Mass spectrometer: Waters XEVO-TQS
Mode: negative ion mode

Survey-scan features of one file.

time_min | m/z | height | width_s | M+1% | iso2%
0.92 | 312.158 | 1.8e7 | 14 | - | -
0.92 | 339.493 | 1.8e7 | 12 | - | -
0.92 | 206.015 | 1.7e7 | 17 | - | -
0.92 | 178.934 | 1.7e7 | 59 | - | -
0.92 | 205.759 | 1.7e7 | 20 | - | -
0.92 | 178.742 | 1.7e7 | 56 | - | -
0.92 | 205.887 | 1.7e7 | 20 | - | -
0.92 | 325.601 | 1.7e7 | 17 | - | -
0.92 | 206.079 | 1.6e7 | 17 | - | -
0.92 | 205.823 | 1.6e7 | 20 | - | -
0.92 | 203.582 | 1.6e7 | 20 | - | -
0.92 | 312.286 | 1.6e7 | 12 | - | -
0.92 | 123.811 | 1.6e7 | 78 | - | -
0.92 | 312.350 | 1.6e7 | 12 | - | -
0.92 | 179.254 | 1.5e7 | 59 | - | -
0.92 | 203.454 | 1.5e7 | 20 | - | -
0.92 | 179.190 | 1.5e7 | 62 | - | -
0.92 | 205.951 | 1.5e7 | 20 | - | -
0.92 | 204.095 | 1.5e7 | 20 | - | -
0.92 | 117.217 | 1.5e7 | 25 | - | -
0.92 | 312.478 | 1.5e7 | 12 | - | -
0.92 | 312.606 | 1.4e7 | 12 | - | -
0.92 | 312.798 | 1.4e7 | 12 | - | -
0.92 | 312.414 | 1.4e7 | 14 | - | -
0.92 | 114.400 | 1.4e7 | 43 | - | -
0.92 | 312.094 | 1.4e7 | 17 | - | -
0.92 | 178.614 | 1.3e7 | 59 | - | -
0.92 | 205.567 | 1.3e7 | 20 | - | -
0.92 | 205.631 | 1.3e7 | 20 | - | -
0.92 | 203.390 | 1.3e7 | 20 | - | -
0.92 | 312.542 | 1.3e7 | 14 | - | -
0.92 | 126.052 | 1.3e7 | 30 | - | -
0.92 | 325.985 | 1.2e7 | 17 | - | -
0.92 | 312.990 | 1.1e7 | 17 | - | -
0.92 | 205.375 | 1.1e7 | 20 | - | -
0.92 | 179.318 | 1.1e7 | 64 | - | -
0.99 | 719.911 | 1.3e8 | 12 | - | -
0.99 | 719.975 | 1.3e8 | 12 | - | -
0.99 | 720.103 | 1.3e8 | 12 | - | -
0.99 | 720.295 | 1.3e8 | 12 | - | -
0.99 | 720.359 | 1.3e8 | 12 | - | -
0.99 | 720.231 | 1.3e8 | 12 | - | -
0.99 | 720.487 | 1.3e8 | 9 | - | -
0.99 | 720.423 | 1.3e8 | 12 | - | -
0.99 | 720.551 | 1.2e8 | 12 | - | -
0.99 | 720.615 | 1.1e8 | 9 | - | -
0.99 | 720.679 | 9.0e7 | 9 | - | -
0.99 | 718.630 | 8.8e7 | 9 | - | -
0.99 | 720.807 | 7.1e7 | 9 | - | -
0.99 | 339.237 | 3.6e7 | 14 | - | -
0.99 | 324.577 | 3.4e7 | 12 | - | -
0.99 | 339.429 | 2.4e7 | 12 | - | -
0.99 | 297.114 | 2.4e7 | 14 | - | -
0.99 | 297.050 | 2.1e7 | 14 | - | -
1.03 | 124.131 | 1.1e7 | 67 | - | -
1.25 | 483.204 | 1.3e8 | 13 | - | -
1.25 | 483.268 | 1.3e8 | 16 | - | -
1.25 | 483.332 | 1.3e8 | 13 | - | -
1.25 | 483.140 | 1.3e8 | 16 | - | -
1.25 | 483.076 | 1.3e8 | 16 | - | -
1.25 | 483.012 | 1.3e8 | 13 | - | -
1.25 | 482.948 | 1.3e8 | 16 | - | -
1.25 | 482.884 | 1.3e8 | 16 | - | -
1.25 | 482.820 | 1.3e8 | 13 | - | -
1.25 | 482.756 | 1.3e8 | 13 | - | -
1.25 | 483.396 | 1.3e8 | 16 | - | -
1.25 | 482.692 | 1.3e8 | 13 | - | -
1.25 | 483.460 | 1.2e8 | 13 | - | -
1.25 | 482.628 | 1.2e8 | 13 | - | -
1.25 | 483.524 | 1.0e8 | 16 | - | -
1.25 | 482.564 | 8.0e7 | 16 | - | -
1.25 | 483.588 | 7.7e7 | 16 | - | -
1.25 | 483.652 | 6.4e7 | 13 | - | -
1.25 | 509.193 | 5.5e7 | 11 | - | -
1.25 | 483.716 | 4.8e7 | 13 | - | -
1.25 | 509.321 | 4.4e7 | 11 | - | -
1.25 | 484.356 | 4.1e7 | 13 | - | -
1.25 | 482.500 | 4.0e7 | 16 | - | -
1.25 | 484.228 | 3.9e7 | 16 | - | -
1.25 | 481.540 | 2.2e7 | 16 | - | -
1.25 | 509.705 | 1.8e7 | 13 | - | -
1.25 | 509.833 | 1.5e7 | 18 | - | -
1.25 | 509.961 | 1.4e7 | 21 | - | -
1.25 | 140.649 | 1.3e7 | 64 | - | -
1.29 | 481.155 | 6.1e7 | 13 | - | -
1.29 | 480.963 | 5.7e7 | 13 | - | -
1.29 | 481.091 | 5.6e7 | 13 | - | -
1.29 | 480.835 | 5.5e7 | 13 | - | -
1.29 | 481.348 | 5.3e7 | 13 | - | -
1.29 | 481.219 | 5.1e7 | 13 | - | -
1.29 | 481.027 | 5.0e7 | 13 | - | -
1.29 | 480.899 | 5.0e7 | 16 | - | -
1.29 | 481.283 | 4.7e7 | 16 | - | -
1.29 | 481.412 | 4.6e7 | 18 | - | -
1.29 | 480.771 | 4.5e7 | 13 | - | -
1.29 | 480.707 | 4.1e7 | 16 | - | -
1.29 | 480.643 | 3.6e7 | 21 | - | -
1.29 | 481.476 | 3.5e7 | 13 | - | -
1.29 | 480.579 | 3.0e7 | 18 | - | -
1.29 | 481.604 | 2.7e7 | 8 | - | -
